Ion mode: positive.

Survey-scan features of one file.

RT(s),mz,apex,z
159,384.119,9.7e1,-
163,220.120,3.2e2,-
163,308.098,6.9e1,-
163,404.152,6.5e1,-
164,219.138,1.4e2,-
167,404.160,6.6e1,-
174,158.966,8.0e1,-
176,474.177,3.1e2,1
184,501.125,7.4e1,-
186,235.148,1.3e2,-
189,448.196,3.7e2,-
192,188.072,4.5e2,-
192,205.101,1.8e2,-
195,561.244,1.2e2,1
198,338.091,2.3e2,-
200,231.173,1.0e2,-
211,611.165,8.7e1,-
216,1161.309,1.5e2,1
216,613.145,9.4e1,-
217,580.146,1.3e2,-
217,563.144,1.1e2,-
217,579.140,7.6e1,-
217,581.149,3.8e3,1
218,438.190,8.8e1,1
219,177.058,1.3e2,-
220,449.113,1.1e2,1
220,467.118,8.4e1,-
225,158.966,9.1e1,1
226,408.183,1.0e2,-
227,595.167,1.1e2,1
228,581.135,6.6e3,-
228,582.156,2.7e3,1
228,1161.304,2.4e2,-
228,1741.444,1.1e2,-
228,1214.214,8.6e1,1
228,597.151,6.6e1,-
228,680.073,6.5e1,-
228,580.147,2.4e2,-
228,563.141,1.6e2,1
229,613.147,1.6e2,1
229,579.143,1.1e2,-
229,608.110,7.6e1,2
231,584.161,1.3e2,-
231,1162.303,7.3e1,-
232,245.190,9.4e1,-
232,422.165,7.2e1,-
233,565.152,3.9e3,1
233,547.152,1.2e2,-
235,665.081,1.2e2,1
235,612.168,2.9e3,1
235,449.112,2.6e2,-
235,610.158,2.6e2,-
235,1221.324,2.0e2,1
235,643.157,1.6e2,-
235,664.080,1.6e2,-
235,1274.236,9.4e1,1
236,665.089,1.4e2,1
236,609.146,1.1e2,-
236,633.149,6.1e1,-
239,565.159,5.1e2,-
239,422.163,8.5e1,-
240,595.172,2.1e2,-
240,355.071,1.5e2,1
240,337.055,9.9e2,-
240,338.063,2.0e2,-
243,1182.239,8.5e1,1
244,566.160,2.7e3,1
244,547.150,2.3e2,1
244,245.192,8.6e1,-
244,1130.319,6.6e1,-
244,587.142,6.6e1,-
245,339.069,1.2e3,-
245,340.078,3.1e2,-
245,437.990,6.3e1,-
246,956.127,7.4e1,1
247,449.104,2.0e3,-
247,450.116,5.5e2,1
247,451.114,1.4e2,-
247,448.104,1.1e2,-
247,431.100,6.2e1,-
249,773.203,9.3e1,-
250,565.152,4.5e3,-
250,547.150,1.5e2,1
250,568.166,7.8e1,1
253,158.965,9.3e1,-
255,236.187,2.9e2,-
257,617.152,8.3e1,1
257,596.172,2.9e3,1
257,433.117,3.7e2,1
257,649.087,1.6e2,-
257,1243.248,1.2e2,1
258,648.082,1.8e2,-
260,338.092,9.7e1,-
260,480.227,3.6e2,1
261,579.176,1.6e2,-
263,758.203,2.4e3,1
263,565.157,2.1e2,-
263,756.194,7.7e1,-
264,627.185,6.3e2,-
265,787.215,4.4e3,1
265,482.241,1.7e2,-
265,626.183,3.0e3,1
265,463.128,1.9e2,-
265,678.095,1.4e2,-
265,819.206,7.1e1,1
266,679.099,1.2e2,1
267,535.149,3.0e2,1
267,579.176,6.1e1,-
267,480.225,3.2e2,1
269,113.967,6.0e1,-
271,683.150,4.0e2,1
273,433.116,4.6e2,-
276,787.221,9.8e1,-
276,579.172,8.8e1,-
279,339.078,1.4e2,-
279,503.196,2.6e2,1
279,593.148,9.1e1,1
279,520.198,6.2e1,1
280,757.201,3.4e2,1
281,787.220,1.1e2,-
281,147.047,7.6e1,-
283,463.126,4.6e2,1
284,449.111,3.6e2,1
286,479.125,1.2e2,-
286,321.065,8.3e1,-
291,801.229,5.7e3,1
291,741.207,3.5e3,1
291,1293.370,1.7e2,1
292,494.139,7.6e2,1
292,1233.346,9.3e1,1
292,771.212,8.3e3,1
292,331.075,2.1e3,-
292,332.087,5.2e2,1
292,1263.351,2.6e2,1
292,825.137,1.0e2,1
293,824.137,7.5e1,-
295,655.193,1.9e2,1
295,301.075,3.0e2,-
295,463.126,2.0e2,-
297,516.159,6.2e1,-
302,639.195,1.0e3,1
303,609.187,9.6e1,-
305,689.214,2.0e2,1
305,577.159,3.1e2,1
307,625.180,3.0e2,1
307,317.033,2.4e2,1
307,741.209,4.9e2,1
307,743.227,6.8e1,-
309,801.232,1.2e2,-
310,771.221,4.6e2,1
314,353.092,1.7e2,1
314,331.089,7.8e1,1
316,859.201,2.9e2,1
318,493.127,3.8e3,-
318,494.137,1.3e3,-
318,985.268,8.7e2,1
318,492.131,1.1e2,-
318,1038.182,1.0e2,1
318,331.084,9.5e1,-
318,588.085,7.7e1,1
318,495.147,3.2e2,1
319,689.213,2.7e2,1
320,463.127,3.6e2,1
320,214.185,1.6e2,-
331,493.137,3.3e2,1
331,745.205,1.2e2,1
332,719.224,6.4e2,-
332,515.158,2.2e2,1
332,754.258,1.1e2,1
332,689.212,3.2e2,1
338,659.200,6.2e1,-
339,128.955,6.2e1,-
340,801.229,1.9e2,1
343,689.214,2.8e2,1
348,579.148,6.5e1,-
350,557.171,2.0e2,1
357,1463.749,1.0e2,-
368,130.971,7.2e1,-
373,128.955,6.2e1,-
384,824.306,8.2e1,-
385,761.235,1.2e3,1
385,557.170,5.3e2,1
385,796.273,2.6e2,1
385,873.184,1.0e2,1
385,801.230,1.2e2,-
409,130.970,6.4e1,-
422,128.955,6.3e1,-
425,331.084,5.3e2,1
425,332.092,1.3e2,1
428,527.158,1.6e2,1
429,364.138,1.5e2,-
430,195.142,1.5e2,-
430,383.159,7.8e1,-
430,275.203,5.1e2,-
430,710.376,2.3e2,1
430,351.218,2.1e2,-
430,294.222,6.7e1,-
430,149.133,6.2e1,-
431,293.214,3.1e2,-
431,276.211,1.1e2,1
